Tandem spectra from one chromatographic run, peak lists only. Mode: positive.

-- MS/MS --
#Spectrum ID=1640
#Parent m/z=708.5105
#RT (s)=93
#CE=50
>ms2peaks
	(495.2687, 100)
	(551.3282, 65)
	(327.0791, 59)
	(439.2021, 52)
	(383.1417, 42)
	(558.1635, 32)
	(104.9418, 24)
	(122.0523, 22)
	(239.9888, 20)
	(85.1217, 20)

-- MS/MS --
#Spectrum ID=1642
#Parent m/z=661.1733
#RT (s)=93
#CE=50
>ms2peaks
	(498.1498, 100)
	(557.1639, 93)
	(616.1740, 83)
	(497.1423, 56)
	(544.1548, 56)
	(485.1466, 47)
	(483.1284, 32)
	(484.1333, 29)
	(617.1833, 28)
	(615.1629, 25)
	(482.1166, 15)
	(469.1114, 13)
	(571.1764, 11)
	(606.8285, 11)
	(186.1978, 9)
	(77.0715, 9)
	(219.0124, 8)

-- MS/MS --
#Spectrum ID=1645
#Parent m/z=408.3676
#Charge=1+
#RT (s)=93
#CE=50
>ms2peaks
	(276.0181, 100)
	(119.6438, 95)
	(101.2626, 93)
	(87.4468, 92)
	(89.0596, 90)
	(247.4388, 89)
	(51.3336, 88)
	(55.4101, 82)
	(120.9323, 78)

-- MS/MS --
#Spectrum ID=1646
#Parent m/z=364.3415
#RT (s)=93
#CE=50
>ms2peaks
	(139.0396, 100)
	(106.9663, 79)
	(84.9928, 71)
	(357.8158, 67)

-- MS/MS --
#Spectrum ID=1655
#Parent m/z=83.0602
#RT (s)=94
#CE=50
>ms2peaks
	(42.0338, 100)
	(83.0606, 7)

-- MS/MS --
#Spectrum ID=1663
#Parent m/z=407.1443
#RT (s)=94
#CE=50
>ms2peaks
	(347.1250, 100)
	(226.0871, 52)
	(214.1569, 40)
	(282.0468, 38)

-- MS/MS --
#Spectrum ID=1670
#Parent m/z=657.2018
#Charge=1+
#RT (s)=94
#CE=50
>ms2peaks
	(616.1712, 100)
	(498.1534, 90)
	(277.7451, 78)
	(80.9688, 73)

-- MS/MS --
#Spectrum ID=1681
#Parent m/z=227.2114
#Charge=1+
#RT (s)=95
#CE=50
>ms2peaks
	(227.2115, 100)
	(80.3252, 34)

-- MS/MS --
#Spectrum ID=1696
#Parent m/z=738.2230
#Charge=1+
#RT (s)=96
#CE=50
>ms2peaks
	(616.1854, 100)
	(164.9253, 84)
	(553.5008, 81)
	(699.6416, 71)

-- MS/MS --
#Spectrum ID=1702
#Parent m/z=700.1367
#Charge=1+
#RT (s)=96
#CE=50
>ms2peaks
	(610.1413, 100)
	(537.1107, 82)
	(498.1472, 57)
	(309.1647, 53)

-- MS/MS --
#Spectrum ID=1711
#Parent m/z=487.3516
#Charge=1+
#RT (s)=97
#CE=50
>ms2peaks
	(346.3312, 100)
	(386.1721, 79)
	(128.1331, 72)
	(388.9053, 64)

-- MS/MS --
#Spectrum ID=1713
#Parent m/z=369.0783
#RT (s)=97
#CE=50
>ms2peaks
	(157.5213, 100)
	(348.6024, 97)
	(150.3294, 97)
	(55.1233, 96)
	(230.8597, 95)
	(120.4199, 82)

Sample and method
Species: Homo sapiens (uninfected)
Acquired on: Thermo Orbitrap Exploris 240
Run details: material: red blood cells; time: 12 h; health: uninfected; treatment: vehicle (DMSO); chromatography: HILIC; Atlantis Premier BEH Z-HILIC (100 x 2.1mm, 1.7um)
Study: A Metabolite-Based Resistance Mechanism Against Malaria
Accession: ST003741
